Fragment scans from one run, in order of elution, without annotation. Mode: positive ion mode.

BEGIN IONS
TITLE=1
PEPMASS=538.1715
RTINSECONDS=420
417.024 100
494.147 100
520.132 50
520.186 50
END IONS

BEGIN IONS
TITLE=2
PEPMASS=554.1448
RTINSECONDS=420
254.101 33
310.172 33
434.094 33
467.070 33
491.994 33
510.101 100
510.139 100
510.155 33
554.141 100
END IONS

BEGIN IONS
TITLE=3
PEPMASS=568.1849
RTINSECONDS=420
566.421 1
568.185 100
END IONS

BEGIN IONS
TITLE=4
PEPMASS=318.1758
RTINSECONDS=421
70.063 33
83.056 33
115.078 33
130.086 67
172.108 67
189.120 33
190.099 33
196.084 67
198.974 100
213.122 33
216.977 33
216.989 33
238.116 33
268.135 33
318.177 33
END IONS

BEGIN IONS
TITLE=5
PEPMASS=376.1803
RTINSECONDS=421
70.060 50
112.093 50
116.070 50
150.050 50
164.090 50
175.109 100
175.120 100
227.107 50
247.135 50
252.106 50
340.200 50
END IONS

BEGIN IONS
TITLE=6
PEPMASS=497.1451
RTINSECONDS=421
120.061 4
249.092 4
335.090 9
497.143 100
END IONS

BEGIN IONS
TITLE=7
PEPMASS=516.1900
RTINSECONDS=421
70.064 7
334.133 7
396.151 7
397.159 7
415.149 22
454.210 7
472.165 7
480.171 7
497.162 7
498.193 7
498.250 7
516.197 100
END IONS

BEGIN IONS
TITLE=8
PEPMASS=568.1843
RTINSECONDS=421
568.181 100
END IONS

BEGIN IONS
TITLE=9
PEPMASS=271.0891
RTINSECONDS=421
125.016 50
142.041 100
142.054 100
152.029 100
152.062 50
176.098 50
END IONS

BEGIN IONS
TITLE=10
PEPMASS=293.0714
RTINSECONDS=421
70.066 33
84.048 33
85.043 33
120.003 67
126.053 33
127.057 33
164.020 33
204.014 67
213.023 100
END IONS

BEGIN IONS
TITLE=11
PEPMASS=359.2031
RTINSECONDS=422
70.064 100
88.075 100
112.090 50
116.076 100
140.078 50
158.094 100
175.120 100
184.074 100
185.057 50
185.084 50
244.136 50
END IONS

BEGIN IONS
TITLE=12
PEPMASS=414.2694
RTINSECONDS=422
84.080 100
110.064 100
218.152 100
264.111 100
END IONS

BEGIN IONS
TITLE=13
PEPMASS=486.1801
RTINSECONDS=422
169.059 20
220.085 20
226.079 40
238.087 20
243.105 20
266.074 100
331.043 20
331.101 40
349.124 20
358.119 40
358.135 40
366.114 20
366.136 80
371.149 40
441.146 20
442.053 20
468.130 20
468.170 20
469.134 60
469.165 80
484.668 20
END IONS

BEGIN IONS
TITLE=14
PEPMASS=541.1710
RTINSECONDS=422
110.071 25
164.020 25
249.041 25
282.024 25
293.066 100
293.075 50
486.185 25
END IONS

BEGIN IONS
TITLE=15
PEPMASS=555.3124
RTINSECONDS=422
232.171 20
296.054 20
329.212 60
329.222 100
443.040 40
458.250 20
519.301 20
END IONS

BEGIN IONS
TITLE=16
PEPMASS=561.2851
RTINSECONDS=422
180.088 50
244.136 50
313.139 100
484.256 50
488.145 50
561.279 100
END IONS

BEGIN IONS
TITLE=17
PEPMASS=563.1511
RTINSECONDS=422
168.058 25
204.076 50
204.088 100
216.989 50
222.101 50
271.032 50
271.083 25
304.011 25
304.023 50
315.044 75
315.059 75
384.127 25
545.317 25
563.158 25
END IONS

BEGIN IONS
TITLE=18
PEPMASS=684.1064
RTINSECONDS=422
152.050 100
227.026 67
227.048 33
321.036 33
321.051 67
339.044 33
339.068 33
340.983 33
346.043 33
403.056 67
421.048 33
429.067 33
429.087 67
515.042 33
640.297 33
675.786 33
END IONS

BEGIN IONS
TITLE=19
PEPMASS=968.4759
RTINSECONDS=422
950.450 12
950.471 12
951.438 24
951.464 12
968.470 100
END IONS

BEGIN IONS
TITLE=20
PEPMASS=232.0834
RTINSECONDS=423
68.054 4
72.082 4
84.079 4
85.030 8
91.058 8
98.100 4
112.115 8
112.121 4
133.087 13
140.065 4
146.056 4
150.078 4
160.077 17
160.086 8
161.089 100
161.099 13
END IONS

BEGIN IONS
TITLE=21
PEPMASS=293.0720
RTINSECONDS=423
72.077 33
84.045 67
120.006 67
126.053 67
127.052 33
164.031 100
204.018 67
231.024 33
END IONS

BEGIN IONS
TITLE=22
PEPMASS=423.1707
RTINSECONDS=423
84.044 24
87.050 12
97.037 12
115.084 12
126.050 100
130.083 12
138.050 12
157.055 12
185.048 12
186.037 24
186.049 12
202.072 12
202.092 12
203.048 12
203.058 47
204.086 35
220.080 12
220.099 12
418.218 12
END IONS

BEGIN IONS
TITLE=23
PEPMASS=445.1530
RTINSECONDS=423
123.050 66
143.025 17
165.060 17
220.062 33
225.049 33
225.062 17
225.078 33
226.072 33
226.094 17
238.081 33
242.068 66
243.096 66
269.076 33
290.066 17
307.101 33
312.105 33
325.107 83
325.133 33
358.127 100
427.151 66
427.186 33
428.119 33
END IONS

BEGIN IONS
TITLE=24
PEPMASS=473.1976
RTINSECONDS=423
70.066 100
110.064 50
126.045 50
156.072 100
225.097 50
235.066 50
235.085 50
252.113 100
253.082 100
253.093 50
270.110 100
270.122 100
340.197 50
455.202 50
END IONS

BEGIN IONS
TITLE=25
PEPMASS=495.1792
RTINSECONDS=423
123.050 6
143.029 6
238.090 6
243.094 6
275.063 19
275.084 13
275.098 6
312.110 6
358.116 41
358.140 38
375.131 19
375.158 6
478.147 6
495.184 100
END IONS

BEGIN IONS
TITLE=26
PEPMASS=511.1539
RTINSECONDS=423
56.048 33
291.058 33
293.068 33
374.065 33
374.097 100
374.119 100
END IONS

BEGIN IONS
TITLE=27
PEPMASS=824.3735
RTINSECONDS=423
215.075 12
271.088 6
317.130 12
317.155 31
317.182 6
397.111 6
410.025 12
415.132 6
428.023 19
428.060 12
824.365 100
END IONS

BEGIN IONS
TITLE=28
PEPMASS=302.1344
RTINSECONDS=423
70.073 33
86.063 100
132.065 67
143.081 67
224.164 33
225.819 33
226.089 67
226.263 33
226.743 33
227.155 33
END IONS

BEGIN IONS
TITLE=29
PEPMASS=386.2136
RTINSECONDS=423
70.064 100
134.029 67
136.067 67
137.064 33
152.062 33
158.092 33
167.077 33
175.120 67
195.119 33
254.107 33
255.150 67
272.188 33
292.135 33
335.143 33
344.174 33
352.158 33
368.187 33
369.188 33
END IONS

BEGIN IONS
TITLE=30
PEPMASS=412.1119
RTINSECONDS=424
86.095 25
104.103 100
125.001 50
164.029 25
184.076 50
240.110 25
258.110 50
284.081 50
394.134 25
END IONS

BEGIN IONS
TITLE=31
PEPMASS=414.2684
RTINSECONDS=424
129.091 50
129.100 50
155.078 50
197.122 50
218.142 100
264.100 50
END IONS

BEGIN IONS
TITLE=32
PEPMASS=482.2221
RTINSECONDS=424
89.057 50
133.086 50
283.167 50
350.038 50
363.007 50
367.155 100
385.155 100
385.186 50
END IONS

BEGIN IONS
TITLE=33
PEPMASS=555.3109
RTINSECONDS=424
70.060 16
161.124 16
296.034 16
329.202 49
329.225 100
329.253 33
END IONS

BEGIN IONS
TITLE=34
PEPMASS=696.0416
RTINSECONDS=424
350.975 25
430.973 50
544.979 50
545.012 75
609.628 25
674.300 25
674.329 25
696.042 100
END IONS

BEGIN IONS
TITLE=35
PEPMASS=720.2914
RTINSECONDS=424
517.231 100
702.433 100
END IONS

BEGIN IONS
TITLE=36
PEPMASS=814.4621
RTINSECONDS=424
814.209 11
814.325 22
814.434 55
814.462 100
814.506 44
814.839 11
814.907 11
END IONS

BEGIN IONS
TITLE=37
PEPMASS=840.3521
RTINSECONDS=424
592.017 15
840.346 100
END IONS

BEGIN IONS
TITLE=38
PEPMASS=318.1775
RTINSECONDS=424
70.064 100
112.081 25
124.931 25
130.084 25
172.095 25
172.109 75
189.124 25
189.143 25
190.109 50
196.096 25
238.116 25
241.115 50
242.105 50
259.134 25
273.167 25
301.160 25
END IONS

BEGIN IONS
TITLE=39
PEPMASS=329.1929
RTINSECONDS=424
60.054 8
68.049 8
70.064 23
84.052 15
98.977 15
112.084 23
112.093 15
119.052 8
120.049 8
134.062 8
134.073 8
136.090 15
151.095 15
151.105 23
152.073 8
173.092 30
180.075 23
195.113 15
197.099 100
208.018 15
208.038 23
208.153 15
END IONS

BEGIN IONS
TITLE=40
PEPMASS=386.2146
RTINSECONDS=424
46.067 25
70.062 25
72.078 25
88.025 50
134.023 50
136.064 25
158.097 25
175.105 25
175.120 50
255.134 25
272.172 25
292.109 25
293.116 25
335.128 25
350.204 25
369.196 50
386.212 100
END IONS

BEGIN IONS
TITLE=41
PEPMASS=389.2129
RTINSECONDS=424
60.059 67
70.061 33
112.080 33
129.102 67
158.083 33
175.116 67
187.100 67
233.988 33
235.995 33
257.165 33
273.144 67
274.085 33
274.183 100
292.123 33
389.217 67
END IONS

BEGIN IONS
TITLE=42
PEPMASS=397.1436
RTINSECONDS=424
72.077 25
100.075 100
169.057 25
177.022 25
212.062 25
237.093 75
282.088 25
283.103 50
308.133 100
308.155 25
380.109 50
380.141 50
380.237 25
END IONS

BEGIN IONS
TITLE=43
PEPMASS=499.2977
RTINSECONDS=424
129.108 100
424.263 50
482.282 50
END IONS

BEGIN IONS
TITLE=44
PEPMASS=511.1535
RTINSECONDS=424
70.064 50
291.036 50
374.092 100
457.258 50
END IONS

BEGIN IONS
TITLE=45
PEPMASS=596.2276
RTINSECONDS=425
304.008 20
428.220 20
477.167 20
578.190 20
596.220 100
END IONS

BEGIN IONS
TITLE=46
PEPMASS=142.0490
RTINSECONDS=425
68.049 100
END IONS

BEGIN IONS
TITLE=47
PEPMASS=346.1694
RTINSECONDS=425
70.061 50
84.043 50
98.979 50
112.078 25
115.084 25
116.069 50
120.060 25
133.094 25
144.056 25
144.068 25
158.092 50
175.122 100
346.166 50
END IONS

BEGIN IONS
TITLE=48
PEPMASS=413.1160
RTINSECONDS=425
70.063 50
110.064 25
110.073 100
129.099 25
136.067 50
165.101 25
187.085 25
187.106 25
213.132 25
227.096 25
249.090 25
253.067 50
259.141 25
267.100 25
280.090 25
284.100 25
284.161 50
396.095 25
413.121 50
END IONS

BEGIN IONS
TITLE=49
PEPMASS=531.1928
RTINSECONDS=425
287.006 16
325.992 16
327.120 100
366.929 16
514.280 16
531.195 48
END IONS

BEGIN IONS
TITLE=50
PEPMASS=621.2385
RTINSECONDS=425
180.079 100
621.240 26
END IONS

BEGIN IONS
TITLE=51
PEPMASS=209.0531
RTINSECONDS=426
84.042 100
86.093 33
130.046 33
142.047 67
END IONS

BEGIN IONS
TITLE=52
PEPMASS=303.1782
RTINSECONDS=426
70.061 100
84.042 67
103.123 33
115.079 33
116.069 100
128.071 33
130.104 33
175.111 33
175.122 33
227.111 33
245.107 33
END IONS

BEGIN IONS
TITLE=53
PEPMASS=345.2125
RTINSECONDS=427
70.060 67
70.069 33
81.030 33
84.048 33
84.079 100
100.045 33
114.052 33
127.084 33
129.105 33
147.114 33
196.055 33
213.093 33
213.101 33
226.060 67
226.085 33
244.151 33
244.186 33
268.095 33
301.134 33
310.038 33
328.091 67
END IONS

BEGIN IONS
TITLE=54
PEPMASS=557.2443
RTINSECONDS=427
180.094 100
213.121 7
265.023 7
309.029 7
353.089 14
546.190 7
557.244 7
END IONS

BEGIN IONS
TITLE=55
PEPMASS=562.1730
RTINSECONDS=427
70.063 7
127.081 7
155.080 13
500.156 7
560.437 7
562.171 100
END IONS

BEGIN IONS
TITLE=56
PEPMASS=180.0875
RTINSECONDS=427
56.967 100
69.048 100
79.031 100
84.082 100
107.022 100
109.040 100
149.036 100
163.057 100
END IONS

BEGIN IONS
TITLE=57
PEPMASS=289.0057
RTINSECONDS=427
40.960 33
70.067 67
84.079 33
88.032 33
112.089 67
116.069 33
124.929 100
142.945 33
157.074 33
289.007 33
END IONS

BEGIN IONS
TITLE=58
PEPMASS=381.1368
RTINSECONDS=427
169.056 67
169.063 33
182.025 33
210.027 33
234.087 33
252.091 67
266.104 67
266.120 67
276.069 33
291.087 33
291.111 33
319.150 33
324.112 33
337.102 33
345.171 33
363.138 33
364.125 33
381.140 100
END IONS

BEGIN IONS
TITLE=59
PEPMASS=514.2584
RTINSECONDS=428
134.028 100
136.052 50
250.084 50
265.017 50
361.098 50
417.196 50
417.216 50
END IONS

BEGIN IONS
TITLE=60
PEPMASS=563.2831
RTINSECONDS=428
129.099 100
204.084 100
222.097 50
246.169 50
260.148 100
366.117 50
377.248 100
545.281 100
563.281 100
563.291 100
END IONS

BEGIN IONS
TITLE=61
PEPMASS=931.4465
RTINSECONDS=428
930.150 3
931.093 3
931.256 3
931.321 3
931.432 100
END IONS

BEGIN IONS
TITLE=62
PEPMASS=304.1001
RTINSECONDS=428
84.078 50
111.110 50
124.936 50
129.094 50
154.055 50
184.068 100
198.968 100
216.975 50
216.994 50
END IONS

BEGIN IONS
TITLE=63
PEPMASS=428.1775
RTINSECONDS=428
70.067 26
86.089 13
120.000 13
136.056 26
136.069 26
155.073 13
175.118 13
183.143 13
184.076 100
357.168 13
411.139 13
END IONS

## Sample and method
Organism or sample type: Homo sapiens
MS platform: ABI Sciex 6600 TripleTOF
Strain: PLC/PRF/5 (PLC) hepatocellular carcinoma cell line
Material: Cultured cells
Genotype: wild type
This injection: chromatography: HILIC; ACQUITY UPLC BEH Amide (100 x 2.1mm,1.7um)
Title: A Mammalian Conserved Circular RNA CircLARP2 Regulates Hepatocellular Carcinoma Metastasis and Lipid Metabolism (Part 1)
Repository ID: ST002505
